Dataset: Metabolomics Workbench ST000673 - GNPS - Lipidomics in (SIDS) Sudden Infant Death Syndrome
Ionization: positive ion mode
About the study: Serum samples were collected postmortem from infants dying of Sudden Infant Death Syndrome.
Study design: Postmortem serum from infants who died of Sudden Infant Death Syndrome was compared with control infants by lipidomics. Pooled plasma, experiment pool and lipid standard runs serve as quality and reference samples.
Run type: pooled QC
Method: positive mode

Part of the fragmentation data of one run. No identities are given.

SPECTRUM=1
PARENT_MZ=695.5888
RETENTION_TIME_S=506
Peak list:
[74.099,3]
[264.266,4]
[369.356,2]
[579.538,3]
[580.534,100]
[604.597,14]
[622.598,3]
[622.626,2]
[632.628,3]
[678.502,2]

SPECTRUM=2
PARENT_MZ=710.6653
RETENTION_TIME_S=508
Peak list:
[88.113,100]
[264.276,19]
[604.600,33]
[605.587,43]
[605.610,83]
[623.593,18]
[623.616,44]
[625.606,12]
[675.609,12]
[710.662,71]

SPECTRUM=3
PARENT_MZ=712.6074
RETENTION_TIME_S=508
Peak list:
[88.113,3]
[267.265,3]
[339.289,16]
[341.309,3]
[369.362,3]
[413.328,16]
[439.347,3]
[605.553,19]
[677.568,97]
[712.601,100]

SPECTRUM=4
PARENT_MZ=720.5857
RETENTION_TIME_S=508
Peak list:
[184.073,8]
[299.198,4]
[369.350,35]
[370.362,3]
[381.311,4]
[391.271,5]
[432.349,3]
[579.531,32]
[685.562,3]
[720.579,100]

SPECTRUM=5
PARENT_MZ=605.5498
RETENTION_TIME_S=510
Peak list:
[109.100,1]
[236.235,5]
[237.237,6]
[250.249,1]
[264.272,1]
[265.265,4]
[549.244,1]
[575.587,2]
[587.594,4]
[605.547,100]

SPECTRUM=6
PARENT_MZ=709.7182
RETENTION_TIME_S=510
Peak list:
[59.064,2]
[88.114,19]
[236.236,8]
[264.272,5]
[369.356,2]
[604.599,10]
[622.600,4]
[622.639,3]
[692.500,2]
[709.716,100]

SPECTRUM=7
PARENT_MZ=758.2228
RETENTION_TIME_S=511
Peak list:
[147.067,2]
[184.073,13]
[221.084,3]
[281.049,15]
[341.017,7]
[355.069,5]
[415.038,5]
[429.087,8]
[503.105,13]
[758.219,100]

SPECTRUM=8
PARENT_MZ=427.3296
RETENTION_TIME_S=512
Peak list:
[118.924,2]
[162.946,14]
[184.072,6]
[222.017,4]
[264.263,13]
[298.190,2]
[355.870,2]
[410.299,4]
[418.318,26]
[427.327,100]

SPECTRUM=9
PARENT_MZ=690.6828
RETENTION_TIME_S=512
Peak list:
[59.064,12]
[184.070,3]
[369.340,6]
[505.326,4]
[575.507,5]
[632.615,12]
[655.561,13]
[672.631,8]
[673.574,4]
[690.682,100]

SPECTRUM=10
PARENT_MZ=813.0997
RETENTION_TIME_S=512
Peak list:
[184.073,100]
[185.075,4]
[750.580,6]
[786.588,7]
[787.655,5]
[788.621,9]
[794.674,4]
[809.640,5]
[809.657,6]
[810.672,7]

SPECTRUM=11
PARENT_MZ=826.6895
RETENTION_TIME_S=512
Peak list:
[184.073,35]
[264.269,5]
[628.639,3]
[646.646,11]
[654.612,10]
[767.596,3]
[778.603,22]
[808.695,31]
[815.697,100]
[816.704,9]

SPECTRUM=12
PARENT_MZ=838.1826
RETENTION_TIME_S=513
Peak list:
[614.625,2]
[654.614,65]
[655.618,43]
[778.606,100]
[779.609,99]
[838.178,29]

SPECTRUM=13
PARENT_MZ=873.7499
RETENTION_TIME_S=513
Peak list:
[184.073,14]
[786.599,6]
[797.694,1]
[814.586,1]
[815.699,100]
[838.700,2]
[873.743,21]

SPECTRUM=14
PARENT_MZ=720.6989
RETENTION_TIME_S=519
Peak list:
[59.064,8]
[184.072,11]
[317.210,6]
[335.220,7]
[369.352,53]
[579.532,54]
[619.623,10]
[685.547,3]
[703.559,14]
[720.695,100]

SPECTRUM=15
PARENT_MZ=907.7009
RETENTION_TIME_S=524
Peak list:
[491.372,4]
[577.516,5]
[578.521,10]
[589.483,5]
[590.483,10]
[615.496,7]
[616.501,17]
[748.616,12]
[872.738,23]
[907.700,100]

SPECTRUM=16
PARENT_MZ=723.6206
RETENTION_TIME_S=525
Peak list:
[59.063,12]
[88.113,2]
[369.351,16]
[370.357,20]
[608.566,3]
[670.591,2]
[688.560,2]
[706.511,9]
[706.587,5]
[723.620,100]

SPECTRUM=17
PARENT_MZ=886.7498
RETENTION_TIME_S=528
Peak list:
[259.205,3]
[569.452,2]
[571.473,4]
[573.485,5]
[575.501,9]
[595.473,12]
[597.491,3]
[833.699,3]
[851.712,100]
[886.742,56]

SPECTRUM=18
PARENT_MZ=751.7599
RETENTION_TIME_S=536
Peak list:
[88.113,13]
[102.129,31]
[632.633,16]
[633.633,6]
[634.640,21]
[650.641,10]
[652.652,8]
[710.389,13]
[711.373,5]
[751.763,100]

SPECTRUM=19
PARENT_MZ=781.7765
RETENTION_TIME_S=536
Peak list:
[132.139,100]
[597.482,13]
[598.478,31]
[721.485,21]
[722.472,49]
[722.498,23]
[722.542,32]
[746.630,38]
[764.636,37]
[781.782,84]

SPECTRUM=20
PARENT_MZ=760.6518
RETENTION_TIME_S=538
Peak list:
[184.073,100]
[463.377,85]
[465.391,14]
[489.392,12]
[517.425,7]
[543.442,5]
[571.467,7]
[573.485,6]
[599.504,43]
[743.617,26]

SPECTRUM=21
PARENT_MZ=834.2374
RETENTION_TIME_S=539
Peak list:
[184.073,5]
[281.052,4]
[355.068,10]
[356.073,4]
[357.065,9]
[505.110,4]
[537.449,4]
[589.489,4]
[817.689,3]
[834.234,100]

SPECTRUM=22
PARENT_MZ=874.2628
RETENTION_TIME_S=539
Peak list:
[184.072,23]
[691.598,8]
[786.589,18]
[787.600,100]
[787.663,21]
[815.571,8]
[839.712,20]
[857.683,16]
[867.678,9]
[874.263,85]

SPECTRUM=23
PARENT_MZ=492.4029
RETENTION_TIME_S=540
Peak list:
[88.120,2]
[100.112,2]
[101.109,6]
[102.129,100]
[251.044,2]
[307.103,9]
[363.168,13]
[419.230,9]
[475.296,26]
[492.409,51]

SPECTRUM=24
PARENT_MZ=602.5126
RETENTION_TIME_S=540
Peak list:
[88.114,40]
[177.110,1]
[212.136,2]
[416.263,3]
[417.270,2]
[567.554,1]
[602.517,100]

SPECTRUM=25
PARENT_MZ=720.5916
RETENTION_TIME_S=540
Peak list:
[184.073,10]
[317.210,4]
[337.273,7]
[369.350,36]
[423.385,6]
[537.491,3]
[579.533,27]
[685.613,27]
[703.578,5]
[720.584,100]

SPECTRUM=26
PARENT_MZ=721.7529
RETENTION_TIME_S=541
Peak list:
[59.063,39]
[88.113,52]
[369.351,7]
[370.353,6]
[580.533,11]
[622.654,4]
[634.651,28]
[648.648,4]
[686.612,11]
[721.750,100]

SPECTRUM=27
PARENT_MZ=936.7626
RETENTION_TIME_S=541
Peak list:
[309.222,3]
[575.503,51]
[599.505,8]
[601.517,7]
[621.485,6]
[645.489,4]
[878.695,3]
[901.728,55]
[919.740,4]
[936.754,100]

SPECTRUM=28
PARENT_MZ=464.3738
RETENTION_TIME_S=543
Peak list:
[74.098,96]
[310.299,4]
[381.218,5]
[429.076,4]
[429.377,8]
[434.326,8]
[446.365,4]
[447.116,11]
[447.352,5]
[464.368,100]

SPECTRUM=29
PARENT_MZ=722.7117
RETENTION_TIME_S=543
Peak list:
[59.063,12]
[423.348,10]
[425.363,28]
[449.362,15]
[463.376,10]
[521.458,5]
[561.491,9]
[575.501,13]
[704.695,12]
[722.710,100]

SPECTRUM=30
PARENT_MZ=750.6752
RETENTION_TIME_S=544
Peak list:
[88.114,27]
[365.319,1]
[369.350,5]
[452.381,1]
[589.537,2]
[633.638,1]
[709.375,3]
[709.396,1]
[715.683,3]
[750.667,100]
